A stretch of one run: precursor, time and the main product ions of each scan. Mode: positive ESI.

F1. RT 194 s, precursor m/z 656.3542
(129.105; 9);(155.069; 8);(159.109; 9);(181.049; 35);(186.120; 7);
(199.058; 15);(217.078; 9);(223.147; 8);(229.119; 10);(253.090; 8);
(325.087; 11);(325.195; 10);(337.100; 8);(343.100; 26);(344.100; 8);
(344.199; 8);(356.234; 7);(481.739; 13);(545.280; 8);(553.816; 8);
(607.658; 8);(656.351; 100)

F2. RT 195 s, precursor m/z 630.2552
(124.037; 42);(137.057; 14);(151.036; 17);(181.047; 15);(183.051; 15);
(250.068; 19);(267.147; 23);(268.080; 100);(269.084; 19);(286.092; 17);
(289.141; 15);(313.088; 16);(314.092; 15);(336.689; 13);(344.101; 17);
(365.128; 28);(419.242; 15);(435.237; 13);(598.229; 20);(599.229; 21);
(627.325; 13);(630.249; 70)

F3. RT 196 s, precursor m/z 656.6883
(127.036; 6);(155.069; 10);(181.048; 100);(182.050; 20);(199.059; 12);
(267.121; 9);(279.140; 6);(297.140; 6);(308.074; 7);(311.144; 7);
(323.179; 9);(325.092; 20);(326.090; 6);(337.106; 6);(343.100; 97);
(344.107; 27);(365.139; 6);(369.097; 7);(531.255; 6);(639.238; 8);
(653.254; 7);(656.686; 22)

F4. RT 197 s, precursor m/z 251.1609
(101.057; 3);(107.087; 2);(116.998; 2);(125.097; 3);(129.053; 3);
(141.060; 3);(169.082; 3);(175.109; 2);(177.138; 3);(187.085; 3);
(189.131; 4);(191.103; 3);(205.099; 3);(214.099; 2);(220.081; 4);
(227.055; 2);(235.087; 2);(243.132; 2);(249.079; 3);(249.117; 2);
(249.140; 8);(251.160; 100)

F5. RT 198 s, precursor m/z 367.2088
(147.080; 4);(153.086; 3);(195.095; 5);(203.100; 5);(207.098; 4);
(223.123; 4);(251.124; 19);(252.127; 7);(291.153; 6);(293.134; 9);
(309.166; 20);(315.167; 3);(331.195; 3);(341.143; 6);(365.134; 100);
(365.192; 15);(367.208; 48)

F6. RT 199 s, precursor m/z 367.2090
(166.035; 3);(185.112; 4);(233.107; 4);(240.163; 3);(247.120; 3);
(251.123; 22);(252.122; 4);(253.122; 3);(265.143; 3);(291.160; 3);
(293.134; 3);(309.167; 9);(310.171; 4);(349.195; 3);(365.134; 100);
(365.191; 17);(367.207; 46)

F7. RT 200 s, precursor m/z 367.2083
(113.028; 3);(137.044; 3);(152.084; 3);(165.081; 3);(181.123; 3);
(189.110; 3);(190.083; 4);(245.133; 3);(251.124; 12);(263.055; 4);
(292.161; 4);(293.142; 4);(295.140; 4);(309.166; 6);(313.151; 3);
(332.242; 4);(339.097; 3);(350.204; 4);(365.134; 100);(365.193; 19);
(365.228; 6);(367.208; 59)

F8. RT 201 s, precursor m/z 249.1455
(96.996; 4);(99.043; 4);(105.030; 3);(105.072; 3);(115.077; 4);
(125.095; 3);(145.066; 4);(154.944; 3);(159.080; 3);(159.100; 3);
(165.065; 4);(175.148; 4);(179.080; 4);(193.080; 5);(200.085; 4);
(208.999; 4);(216.126; 3);(218.103; 3);(224.054; 4);(231.137; 5);
(238.047; 4);(249.144; 100)

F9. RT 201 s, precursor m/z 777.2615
(165.093; 8);(167.067; 14);(167.085; 11);(168.072; 13);(177.048; 10);
(181.047; 100);(199.063; 8);(249.107; 14);(263.090; 12);(267.129; 9);
(343.100; 34);(344.106; 8);(351.231; 8);(399.145; 10);(417.152; 30);
(418.153; 12);(419.161; 9);(435.162; 44);(436.167; 18);(451.230; 8);
(451.265; 8);(747.249; 9)

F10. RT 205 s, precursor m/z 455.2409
(163.117; 9);(165.150; 10);(185.119; 10);(193.022; 9);(227.139; 11);
(237.006; 9);(237.058; 9);(249.119; 9);(253.140; 16);(259.091; 10);
(275.165; 11);(293.151; 20);(309.118; 10);(310.155; 29);(353.156; 9);
(413.122; 10);(419.265; 9);(435.237; 20);(439.217; 11);(452.237; 10);
(452.267; 11);(453.277; 100)

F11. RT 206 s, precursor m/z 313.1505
(99.051; 6);(105.032; 37);(106.075; 7);(117.067; 11);(149.058; 100);
(149.095; 8);(150.061; 10);(179.107; 7);(181.062; 7);(193.116; 8);
(207.117; 13);(215.093; 7);(219.182; 7);(220.093; 7);(225.121; 7);
(230.082; 7);(234.156; 7);(235.048; 7);(237.052; 8);(237.089; 8);
(277.143; 11);(295.134; 15)

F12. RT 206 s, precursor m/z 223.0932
(97.025; 6);(105.064; 7);(107.083; 7);(126.100; 6);(131.087; 7);
(133.102; 11);(137.055; 12);(140.084; 8);(143.088; 7);(161.072; 7);
(161.098; 11);(168.996; 6);(171.078; 7);(175.115; 7);(178.089; 7);
(180.007; 6);(189.089; 14);(196.070; 7);(201.076; 7);(201.099; 7);
(221.029; 9);(223.092; 100)

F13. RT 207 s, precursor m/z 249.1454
(95.083; 7);(105.068; 9);(109.058; 7);(117.071; 8);(126.037; 7);
(128.063; 8);(133.098; 10);(140.114; 7);(151.083; 7);(151.110; 8);
(173.062; 12);(177.045; 10);(197.003; 7);(210.052; 7);(210.072; 9);
(215.136; 8);(220.134; 8);(232.126; 8);(233.126; 13);(234.041; 7);
(247.087; 8);(249.144; 100)

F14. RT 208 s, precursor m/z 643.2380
(110.034; 11);(151.038; 100);(152.041; 14);(169.047; 34);(222.014; 15);
(233.151; 11);(290.087; 12);(295.079; 12);(295.110; 10);(313.090; 62);
(314.092; 16);(315.124; 11);(331.150; 28);(343.146; 14);(365.132; 10);
(417.148; 13);(421.152; 11);(422.166; 12);(554.297; 11);(607.229; 18);
(625.215; 12);(643.244; 12)

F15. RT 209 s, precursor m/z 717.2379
(129.101; 34);(153.054; 12);(181.048; 100);(182.058; 20);(193.123; 10);
(195.104; 11);(199.060; 27);(199.166; 9);(233.079; 15);(235.164; 20);
(253.094; 11);(285.160; 14);(325.091; 11);(343.100; 37);(379.166; 9);
(391.184; 10);(425.174; 9);(493.751; 10);(513.723; 10);(599.852; 9);
(683.068; 10);(714.335; 14)

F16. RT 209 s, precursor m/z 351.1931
(119.089; 19);(127.044; 21);(154.122; 36);(163.074; 21);(170.061; 32);
(177.127; 21);(181.131; 54);(182.131; 25);(186.108; 25);(195.972; 21);
(215.110; 21);(225.102; 31);(247.080; 23);(263.094; 22);(268.061; 19);
(271.035; 19);(293.168; 36);(315.198; 35);(319.107; 25);(333.196; 26);
(348.887; 21);(349.197; 100)

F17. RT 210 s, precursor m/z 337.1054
(111.117; 3);(123.080; 2);(125.062; 3);(133.088; 2);(161.127; 2);
(162.098; 3);(163.036; 2);(170.117; 2);(191.060; 2);(191.110; 2);
(193.123; 2);(199.093; 2);(208.143; 2);(239.128; 3);(247.082; 3);
(252.127; 3);(297.077; 2);(317.209; 2);(319.203; 2);(335.144; 3);
(335.181; 21);(337.104; 100)

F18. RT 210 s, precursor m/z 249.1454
(109.063; 6);(119.070; 5);(121.065; 5);(137.095; 6);(145.064; 6);
(153.091; 5);(157.027; 6);(167.102; 5);(175.067; 6);(179.062; 7);
(181.049; 6);(190.086; 5);(207.094; 5);(211.062; 8);(212.065; 5);
(215.066; 5);(216.140; 5);(222.067; 5);(227.061; 5);(230.096; 6);
(247.081; 9);(249.143; 100)

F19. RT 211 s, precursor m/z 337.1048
(112.081; 3);(121.096; 3);(125.097; 4);(135.077; 4);(137.094; 4);
(157.991; 4);(160.114; 4);(161.095; 4);(164.078; 3);(190.086; 4);
(200.124; 4);(210.098; 3);(211.062; 4);(231.066; 4);(231.144; 3);
(237.153; 4);(250.850; 4);(283.163; 4);(306.137; 4);(319.186; 7);
(335.182; 26);(337.102; 100)

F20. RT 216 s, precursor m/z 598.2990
(93.072; 6);(107.050; 8);(120.094; 6);(121.105; 6);(122.069; 6);
(124.998; 13);(128.041; 6);(184.071; 64);(185.075; 10);(192.076; 6);
(235.078; 9);(283.148; 6);(294.170; 6);(299.065; 7);(333.196; 9);
(343.133; 7);(371.892; 7);(407.207; 6);(461.942; 6);(579.351; 8);
(588.309; 7);(598.295; 100)

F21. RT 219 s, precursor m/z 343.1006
(105.033; 58);(106.038; 6);(107.081; 7);(109.065; 9);(121.063; 6);
(133.097; 5);(135.118; 8);(158.113; 5);(163.074; 100);(164.077; 10);
(181.048; 7);(182.045; 7);(197.119; 5);(207.134; 7);(209.156; 6);
(211.168; 8);(277.077; 5);(311.221; 7);(317.090; 6);(321.174; 5);
(327.080; 10);(343.103; 6)

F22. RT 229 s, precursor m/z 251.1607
(105.035; 6);(115.054; 10);(129.066; 6);(147.111; 6);(151.071; 10);
(152.066; 5);(167.097; 5);(173.131; 6);(178.126; 5);(181.036; 6);
(193.163; 6);(195.063; 7);(203.054; 5);(205.086; 6);(207.083; 7);
(209.088; 6);(209.154; 6);(211.093; 6);(217.039; 5);(233.149; 17);
(233.195; 5);(251.161; 100)

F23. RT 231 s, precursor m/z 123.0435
(105.032; 39);(123.043; 100)

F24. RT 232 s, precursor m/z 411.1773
(197.013; 5);(217.082; 100);(218.086; 16);(223.081; 10);(237.085; 4);
(305.061; 3);(311.123; 5);(355.214; 3);(359.102; 3);(374.225; 4);
(409.211; 6);(409.251; 4)

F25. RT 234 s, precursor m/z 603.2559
(129.071; 8);(163.073; 9);(189.090; 9);(261.108; 30);(263.091; 6);
(264.143; 6);(298.827; 6);(301.148; 6);(337.099; 6);(346.696; 6);
(360.049; 6);(364.170; 8);(365.134; 100);(366.138; 37);(367.148; 10);
(367.169; 8);(393.109; 7);(403.169; 6);(431.779; 6);(435.236; 7);
(449.161; 6);(600.363; 8)

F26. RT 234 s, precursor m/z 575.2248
(125.092; 9);(125.119; 9);(139.078; 9);(141.064; 9);(181.048; 11);
(231.123; 10);(238.096; 9);(241.004; 11);(249.106; 9);(261.108; 23);
(262.112; 10);(309.160; 9);(327.098; 9);(327.130; 9);(335.178; 17);
(337.102; 100);(338.104; 31);(365.137; 15);(439.222; 10);(490.104; 9);
(541.343; 11);(573.297; 11)

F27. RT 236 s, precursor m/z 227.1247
(99.045; 9);(105.032; 9);(106.036; 8);(107.087; 8);(110.066; 8);
(115.054; 8);(116.970; 8);(124.077; 7);(125.097; 9);(131.005; 9);
(149.056; 24);(151.110; 8);(153.081; 9);(154.092; 7);(155.109; 14);
(161.127; 7);(162.080; 7);(185.100; 9);(207.144; 10);(212.137; 9);
(225.107; 8);(227.125; 100)

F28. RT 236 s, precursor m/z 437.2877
(115.052; 8);(127.077; 8);(129.055; 6);(147.080; 7);(167.065; 12);
(169.090; 9);(173.060; 8);(245.161; 7);(249.143; 7);(259.094; 7);
(270.076; 7);(273.137; 7);(304.070; 7);(355.671; 7);(367.050; 7);
(386.241; 7);(417.275; 11);(434.213; 12);(434.255; 10);(435.232; 23);
(435.265; 24);(437.285; 100)

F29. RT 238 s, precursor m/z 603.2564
(119.085; 3);(131.000; 4);(134.049; 3);(165.052; 3);(205.068; 3);
(212.076; 3);(235.136; 3);(243.102; 3);(261.108; 41);(262.111; 4);
(267.150; 3);(323.190; 4);(365.135; 100);(365.200; 6);(366.135; 18);
(395.719; 4);(398.167; 3);(423.262; 3);(455.258; 6);(482.153; 3);
(485.139; 3);(521.308; 4)

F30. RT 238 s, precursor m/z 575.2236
(121.065; 5);(155.102; 5);(160.983; 5);(179.003; 7);(198.107; 5);
(215.142; 5);(251.096; 5);(261.108; 42);(261.151; 5);(262.112; 15);
(263.168; 7);(292.064; 5);(335.178; 7);(337.103; 100);(338.105; 22);
(340.066; 11);(358.078; 9);(358.154; 5);(365.141; 6);(366.137; 6);
(440.127; 5);(556.326; 5)

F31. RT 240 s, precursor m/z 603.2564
(121.065; 3);(179.000; 4);(261.107; 30);(262.111; 4);(329.093; 3);
(363.199; 4);(365.135; 100);(366.135; 28);(367.139; 6);(433.177; 4)

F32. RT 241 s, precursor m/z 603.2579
(115.054; 4);(184.114; 5);(212.120; 5);(234.990; 5);(245.120; 8);
(259.043; 5);(261.108; 19);(262.108; 6);(310.210; 5);(331.176; 5);
(357.231; 5);(365.133; 100);(365.202; 6);(366.138; 29);(367.141; 9);
(378.725; 5);(408.191; 5);(424.297; 5);(471.357; 6);(543.375; 6);
(567.358; 5);(601.670; 5)

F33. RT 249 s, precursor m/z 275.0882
(105.029; 5);(107.083; 5);(129.073; 5);(135.117; 8);(141.090; 4);
(146.101; 4);(153.081; 5);(159.115; 5);(164.065; 5);(164.114; 4);
(177.096; 4);(177.130; 5);(179.003; 5);(188.069; 5);(203.173; 5);
(232.125; 6);(241.088; 5);(243.046; 5);(259.166; 8);(260.116; 5);
(268.158; 5);(275.088; 100)

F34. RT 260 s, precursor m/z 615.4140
(105.067; 16);(183.065; 22);(201.078; 43);(219.085; 22);(237.097; 37);
(239.122; 13);(291.073; 11);(319.133; 12);(327.182; 26);(337.101; 17);
(345.193; 24);(346.170; 11);(346.202; 13);(363.203; 100);(364.208; 27);
(365.133; 12);(471.296; 28);(489.308; 41);(490.308; 14);(501.294; 13);
(507.316; 17);(613.293; 13)

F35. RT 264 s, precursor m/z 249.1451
(105.033; 6);(112.990; 6);(123.077; 8);(125.095; 11);(128.054; 7);
(133.100; 6);(142.998; 7);(155.110; 6);(175.072; 8);(203.100; 6);
(211.070; 7);(211.117; 7);(212.065; 7);(216.094; 7);(219.919; 7);
(226.097; 7);(226.121; 7);(231.051; 8);(233.071; 7);(233.104; 7);
(247.128; 63);(249.144; 100)

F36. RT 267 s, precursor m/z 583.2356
(101.055; 9);(107.052; 10);(124.079; 9);(128.065; 9);(135.082; 9);
(144.092; 9);(147.114; 9);(195.033; 9);(200.144; 9);(239.024; 9);
(280.154; 9);(282.114; 10);(303.083; 9);(309.206; 9);(326.175; 9);
(365.142; 10);(388.178; 9);(403.169; 13);(545.315; 10);(580.362; 15);
(581.351; 19);(583.238; 100)

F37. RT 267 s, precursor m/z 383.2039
(99.045; 7);(185.113; 12);(191.072; 8);(194.026; 8);(211.069; 7);
(215.104; 7);(232.146; 7);(236.079; 8);(255.091; 7);(275.214; 8);
(291.195; 12);(299.202; 7);(307.178; 7);(310.178; 7);(361.201; 8);
(363.230; 8);(363.269; 7);(365.192; 7);(374.185; 8);(379.062; 9);
(381.258; 8);(383.203; 100)

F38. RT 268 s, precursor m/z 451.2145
(147.049; 4);(155.107; 5);(156.095; 4);(165.092; 7);(167.064; 5);
(193.116; 7);(213.129; 4);(245.135; 7);(255.084; 7);(265.183; 5);
(267.155; 5);(319.178; 6);(324.154; 5);(336.182; 4);(357.153; 5);
(366.243; 5);(369.193; 5);(413.229; 5);(436.284; 5);(449.178; 14);
(449.250; 11);(451.215; 100)

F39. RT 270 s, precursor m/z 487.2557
(101.038; 13);(125.094; 18);(135.078; 12);(147.046; 24);(153.084; 10);
(189.096; 15);(191.068; 13);(223.129; 12);(227.125; 70);(235.101; 15);
(243.123; 25);(245.138; 32);(261.106; 13);(277.141; 15);(293.178; 15);
(299.148; 36);(322.151; 12);(365.196; 90);(402.666; 12);(469.242; 100);
(470.243; 36);(471.250; 18)

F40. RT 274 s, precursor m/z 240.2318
(95.085; 3);(99.080; 3);(105.031; 12);(106.035; 5);(109.098; 3);
(123.117; 3);(163.075; 34);(164.076; 9);(165.081; 5);(177.067; 3);
(180.050; 4);(183.066; 3);(196.142; 3);(201.085; 4);(206.096; 4);
(207.139; 5);(211.059; 3);(219.121; 3);(220.019; 3);(221.113; 3);
(221.138; 4);(240.231; 100)

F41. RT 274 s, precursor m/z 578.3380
(91.055; 14);(103.019; 15);(107.048; 13);(147.044; 37);(148.050; 13);
(189.090; 14);(191.069; 28);(192.077; 12);(235.098; 19);(261.107; 24);
(267.153; 13);(279.129; 13);(323.154; 15);(337.101; 36);(379.209; 12);
(381.187; 14);(411.202; 33);(453.251; 100);(454.252; 46);(575.318; 16);
(576.355; 12);(578.335; 72)

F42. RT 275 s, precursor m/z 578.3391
(143.104; 20);(145.065; 22);(147.045; 29);(187.145; 19);(191.074; 22);
(261.111; 35);(262.112; 29);(267.151; 21);(277.171; 17);(293.205; 16);
(337.103; 100);(338.108; 26);(339.116; 25);(363.205; 19);(365.132; 45);
(381.192; 27);(435.232; 17);(442.232; 17);(453.249; 55);(454.255; 23);
(575.319; 25);(578.338; 88)

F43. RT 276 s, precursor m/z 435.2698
(98.099; 9);(99.083; 9);(111.082; 8);(121.100; 8);(139.036; 8);
(154.099; 10);(174.124; 9);(193.138; 11);(198.093; 8);(227.124; 24);
(228.133; 10);(229.140; 23);(245.137; 28);(311.135; 9);(335.155; 8);
(383.160; 8);(399.235; 38);(407.207; 8);(417.257; 18);(433.226; 12);
(433.255; 29);(435.271; 100)

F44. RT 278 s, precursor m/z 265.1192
(97.021; 1);(116.037; 1);(129.021; 5);(141.022; 3);(147.031; 3);
(151.031; 2);(165.044; 3);(167.000; 4);(185.011; 7);(202.070; 2);
(203.020; 6);(204.025; 2);(213.077; 1);(221.030; 4);(229.089; 19);
(230.083; 1);(238.091; 1);(239.062; 1);(247.200; 2);(253.100; 1);
(257.069; 8);(265.118; 100)

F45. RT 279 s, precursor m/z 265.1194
(109.002; 5);(109.063; 5);(117.031; 5);(119.083; 5);(123.084; 6);
(129.021; 10);(129.055; 8);(135.080; 9);(137.128; 5);(147.033; 5);
(168.991; 5);(186.013; 7);(202.063; 5);(229.087; 8);(233.110; 5);
(238.097; 5);(247.131; 14);(247.167; 5);(257.068; 7);(263.122; 9);
(263.161; 7);(265.118; 100)

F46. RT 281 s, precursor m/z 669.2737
(119.083; 12);(157.099; 11);(169.099; 10);(173.133; 11);(238.118; 11);
(255.052; 11);(277.173; 12);(343.122; 11);(353.178; 12);(361.170; 11);
(363.215; 11);(365.132; 14);(383.197; 15);(392.195; 11);(450.946; 12);
(452.754; 11);(472.890; 13);(486.212; 11);(535.321; 14);(609.242; 18);
(667.375; 21);(669.273; 100)

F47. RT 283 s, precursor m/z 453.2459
(149.096; 6);(157.097; 10);(159.120; 6);(167.136; 7);(168.096; 6);
(175.017; 7);(185.049; 7);(189.062; 7);(189.098; 7);(221.153; 6);
(239.178; 8);(250.133; 7);(250.180; 7);(283.133; 8);(298.140; 6);
(330.151; 9);(366.141; 6);(368.160; 7);(429.127; 10);(436.298; 7);
(451.266; 19);(453.244; 100)

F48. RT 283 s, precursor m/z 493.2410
(97.100; 9);(107.087; 16);(119.085; 9);(132.010; 10);(145.100; 10);
(160.994; 9);(183.104; 12);(187.018; 11);(204.113; 9);(211.134; 15);
(233.077; 10);(243.096; 9);(245.141; 9);(273.171; 14);(288.106; 9);
(313.113; 9);(318.192; 11);(384.208; 9);(473.274; 12);(477.289; 12);
(491.265; 22);(493.238; 100)

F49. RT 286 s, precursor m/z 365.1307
(138.992; 2);(177.090; 2);(183.101; 2);(184.073; 2);(207.086; 2);
(221.115; 2);(233.080; 2);(243.101; 3);(247.079; 2);(247.120; 2);
(251.045; 10);(252.046; 3);(264.104; 2);(275.224; 2);(317.168; 2);
(328.217; 2);(346.200; 2);(347.211; 2);(349.160; 2);(363.167; 4);
(363.209; 10);(365.135; 100)

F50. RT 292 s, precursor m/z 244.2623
(101.061; 7);(105.033; 6);(107.086; 9);(109.067; 7);(113.056; 6);
(125.092; 6);(149.013; 8);(151.100; 7);(155.066; 7);(163.099; 7);
(165.091; 6);(180.176; 7);(189.112; 7);(196.139; 7);(197.097; 8);
(201.087; 8);(225.148; 8);(226.251; 12);(241.730; 6);(242.173; 6);
(244.261; 100)

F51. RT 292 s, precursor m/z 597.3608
(109.102; 9);(151.113; 11);(163.071; 10);(173.105; 11);(209.157; 10);
(252.165; 10);(255.027; 10);(297.195; 14);(306.123; 9);(369.206; 10);
(401.244; 13);(427.280; 13);(454.237; 11);(507.774; 10);(541.362; 12);
(549.231; 11);(561.360; 10);(577.529; 10);(579.345; 13);(594.329; 17);
(595.344; 43);(597.358; 100)

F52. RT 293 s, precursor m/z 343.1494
(105.032; 48);(106.036; 4);(109.100; 4);(141.126; 5);(145.064; 4);
(153.089; 4);(163.074; 100);(164.078; 10);(171.094; 5);(175.146; 5);
(185.084; 4);(207.126; 4);(219.174; 4);(231.054; 4);(261.054; 4);
(281.164; 4);(288.076; 4);(291.226; 4);(293.213; 5);(325.303; 5);
(337.660; 4);(341.173; 4)

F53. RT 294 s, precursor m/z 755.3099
(101.056; 14);(106.077; 12);(141.069; 12);(143.086; 21);(180.091; 13);
(189.131; 12);(209.132; 15);(239.055; 11);(253.056; 11);(261.140; 12);
(273.160; 19);(362.223; 11);(365.132; 30);(391.211; 10);(471.284; 11);
(624.273; 11);(632.391; 13);(635.259; 19);(735.422; 14);(752.371; 19);
(753.432; 19);(755.312; 100)

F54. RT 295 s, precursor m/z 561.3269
(125.095; 18);(213.111; 35);(227.127; 49);(228.128; 12);(231.118; 19);
(245.137; 26);(355.210; 30);(356.211; 22);(369.225; 39);(370.226; 14);
(373.219; 69);(374.223; 24);(383.209; 25);(387.235; 41);(401.214; 47);
(402.219; 22);(415.230; 35);(525.307; 46);(526.310; 17);(543.312; 100);
(544.317; 29);(561.334; 51)

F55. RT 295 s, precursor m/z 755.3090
(125.102; 10);(145.065; 9);(145.095; 9);(147.113; 16);(155.085; 12);
(163.074; 9);(190.073; 9);(237.802; 11);(283.110; 14);(307.153; 9);
(314.174; 9);(365.133; 17);(411.229; 9);(533.659; 9);(557.204; 11);
(571.729; 9);(576.540; 11);(674.303; 13);(751.346; 12);(753.286; 12);
(753.425; 15);(755.306; 100)

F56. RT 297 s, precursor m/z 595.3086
(97.065; 8);(105.072; 8);(133.098; 8);(157.102; 8);(203.105; 8);
(207.069; 9);(227.126; 16);(236.798; 8);(279.157; 19);(337.104; 17);
(353.253; 8);(405.260; 8);(417.198; 8);(418.140; 8);(463.322; 9);
(479.267; 11);(500.334; 9);(561.285; 9);(563.308; 9);(580.327; 13);
(593.327; 28);(595.306; 100)

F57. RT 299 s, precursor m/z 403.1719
(111.045; 12);(125.095; 7);(129.052; 23);(150.137; 7);(183.104; 8);
(201.112; 64);(202.115; 22);(212.874; 8);(227.124; 8);(256.166; 7);
(257.156; 8);(281.131; 10);(309.108; 11);(311.143; 11);(329.160; 17);
(338.128; 9);(365.145; 11);(383.203; 9);(385.179; 8);(397.216; 7);
(401.216; 26);(403.170; 100)

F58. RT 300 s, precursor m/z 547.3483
(107.087; 14);(125.096; 17);(153.089; 15);(217.138; 13);(233.110; 11);
(234.080; 11);(245.136; 16);(337.100; 28);(338.105; 14);(342.242; 11);
(343.221; 11);(359.241; 37);(368.156; 11);(369.221; 13);(371.241; 16);
(387.237; 100);(388.239; 16);(510.332; 12);(511.324; 32);(529.337; 73);
(530.350; 15);(547.352; 57)

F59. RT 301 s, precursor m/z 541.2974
(105.032; 12);(107.087; 17);(127.112; 13);(143.107; 16);(155.102; 12);
(209.157; 13);(227.167; 13);(261.106; 21);(295.174; 13);(303.116; 13);
(345.210; 14);(355.207; 13);(442.492; 17);(468.211; 12);(489.346; 14);
(490.347; 14);(498.488; 17);(505.345; 15);(507.357; 12);(538.298; 22);
(539.271; 14);(541.296; 100)

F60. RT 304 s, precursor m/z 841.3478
(93.070; 7);(105.068; 10);(129.065; 8);(131.089; 7);(135.082; 8);
(147.080; 7);(161.095; 12);(199.108; 8);(245.063; 8);(247.164; 11);
(279.168; 8);(299.171; 7);(421.185; 12);(481.219; 10);(499.212; 7);
(601.250; 8);(608.355; 8);(632.241; 8);(661.268; 8);(700.331; 9);
(837.419; 8);(841.347; 100)

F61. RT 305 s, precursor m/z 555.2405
(93.068; 9);(95.081; 8);(104.059; 8);(105.032; 8);(106.071; 8);
(123.077; 8);(131.088; 9);(143.101; 13);(157.085; 8);(160.119; 8);
(227.124; 9);(227.165; 17);(293.206; 11);(375.179; 9);(400.249; 8);
(495.215; 10);(503.318; 10);(520.330; 10);(539.356; 14);(553.308; 8);
(553.343; 8);(555.239; 100)

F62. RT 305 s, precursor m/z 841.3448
(105.069; 8);(109.100; 10);(129.067; 8);(129.089; 6);(151.073; 6);
(183.118; 9);(194.104; 6);(221.129; 9);(261.144; 6);(279.175; 15);
(327.113; 6);(361.169; 8);(421.203; 6);(482.992; 8);(541.243; 11);
(563.704; 6);(601.234; 11);(641.115; 6);(781.311; 7);(837.454; 8);
(839.311; 7);(841.346; 100)

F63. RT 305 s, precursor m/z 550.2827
(107.084; 26);(117.070; 60);(129.051; 26);(143.109; 26);(145.095; 38);
(160.999; 29);(173.130; 89);(210.092; 26);(233.152; 90);(249.153; 28);
(293.175; 34);(337.102; 33);(351.149; 26);(371.164; 26);(473.238; 52);
(474.234; 27);(532.374; 29);(535.319; 28);(547.280; 30);(547.360; 100);
(548.317; 26);(548.366; 59)

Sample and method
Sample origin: Homo sapiens
MS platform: maXis
Material: skin swab
Data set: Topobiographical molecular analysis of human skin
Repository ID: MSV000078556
